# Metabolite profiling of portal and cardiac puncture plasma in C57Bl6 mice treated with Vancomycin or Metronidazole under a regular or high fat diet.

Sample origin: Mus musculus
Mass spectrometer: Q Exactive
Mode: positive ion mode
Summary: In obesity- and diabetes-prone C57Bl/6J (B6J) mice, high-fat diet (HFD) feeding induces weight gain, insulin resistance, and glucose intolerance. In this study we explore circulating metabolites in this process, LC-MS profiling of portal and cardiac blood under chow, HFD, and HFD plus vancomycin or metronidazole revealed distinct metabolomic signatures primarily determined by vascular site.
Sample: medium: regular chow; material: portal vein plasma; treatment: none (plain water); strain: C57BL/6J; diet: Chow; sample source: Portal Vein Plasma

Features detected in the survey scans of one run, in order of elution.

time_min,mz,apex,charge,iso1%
8.60,125.986,3.8e5,-,-
8.60,540.327,2.8e5,-,-
8.60,436.198,2.3e5,-,-
8.60,90.054,4.0e5,-,-
8.60,144.555,3.1e5,-,-
8.61,171.148,9.6e5,-,-
8.61,102.127,2.6e6,-,-
8.61,198.086,8.8e5,-,-
8.61,173.091,2.6e5,-,-
8.61,307.135,2.5e5,-,-
8.61,359.004,3.7e5,-,-
8.63,160.096,1.3e6,1,8
8.63,355.009,1.1e6,1,14
8.63,216.062,1.5e6,1,6
8.63,221.168,1.4e6,2,28
8.63,262.127,7.8e5,1,12
8.63,167.012,3.5e5,-,-
8.64,316.130,2.6e5,1,13
8.65,246.132,2.4e5,1,20
8.65,277.071,1.0e6,1,10
8.65,245.159,3.0e5,1,9
8.66,584.352,1.6e6,2,54
8.66,293.045,4.3e5,1,14
8.66,284.206,6.0e5,2,35
8.66,102.127,2.6e6,-,-
8.66,256.211,1.1e6,1,13
8.66,293.211,2.1e5,2,37
8.67,253.182,4.9e5,2,31
8.67,94.045,5.5e5,-,-
8.68,192.061,1.5e6,1,11
8.69,261.142,4.1e5,-,-
8.69,85.027,2.2e5,-,-
8.69,152.035,2.8e6,1,10
8.69,169.045,2.4e6,1,4
8.69,94.045,1.1e6,-,-
8.69,205.119,4.5e5,-,-
8.69,267.011,3.5e5,-,-
8.69,82.537,3.1e5,-,-
8.69,100.111,2.8e5,-,-
8.70,276.117,1.1e6,-,-
8.70,104.106,9.3e5,-,-
8.70,194.059,2.7e5,-,-
8.70,241.998,6.0e5,1,26
8.70,123.040,2.3e5,-,-
8.70,160.132,1.6e6,1,9
8.70,265.014,1.0e6,1,27
8.70,129.019,5.6e5,1,13
8.70,146.029,3.6e5,-,-
8.71,244.211,1.5e6,1,14
8.71,308.071,1.4e6,1,9
8.71,111.009,5.6e5,-,-
8.71,171.042,3.7e5,-,-
8.71,114.558,3.1e5,-,-
8.71,102.127,2.5e6,-,-
8.71,132.101,3.5e5,-,-
8.71,240.179,3.0e5,-,-
8.71,82.013,2.3e5,-,-
8.72,170.045,3.4e5,-,-
8.72,391.281,2.3e5,-,-
8.72,80.024,2.2e5,-,-
8.72,206.126,3.7e6,1,11
8.72,130.086,1.4e6,-,-
8.72,226.103,8.5e5,-,-
8.73,205.120,1.7e6,-,-
8.73,85.027,8.9e5,-,-
8.74,85.028,8.6e5,-,-
8.74,407.235,4.4e5,-,-
8.74,354.009,3.4e5,-,-
8.74,145.049,8.7e5,-,-
8.74,330.053,4.2e5,-,-
8.74,282.098,2.4e5,-,-
8.74,118.064,2.4e5,-,-
8.74,330.146,5.1e5,-,-
8.74,562.339,4.6e5,2,60
8.74,239.147,2.6e5,-,-
8.76,607.368,5.0e5,-,-
8.76,350.019,7.0e5,-,-
8.77,372.992,2.2e5,-,-
8.77,351.010,2.3e6,1,14
8.77,248.147,2.0e6,1,14
8.78,606.365,1.6e6,2,61
8.78,129.065,8.6e5,-,-
8.78,370.997,4.4e5,-,-
8.78,161.091,3.2e5,-,-
8.78,103.130,2.2e5,-,-
8.78,166.052,2.7e6,1,5
8.78,262.163,2.1e6,1,15
8.79,188.034,3.6e5,-,-
8.80,159.076,1.7e6,1,7
8.80,131.081,3.8e5,-,-
8.81,104.106,7.3e5,-,-
8.82,147.120,3.6e6,1,3
8.83,102.127,2.7e6,-,-
8.83,292.200,3.3e5,1,22
8.84,584.352,4.3e5,1,25
8.84,221.168,2.5e5,2,42
8.84,142.026,3.3e5,-,-
8.85,358.151,6.1e5,1,14
8.85,428.279,3.0e5,2,63
8.86,173.091,2.7e5,-,-
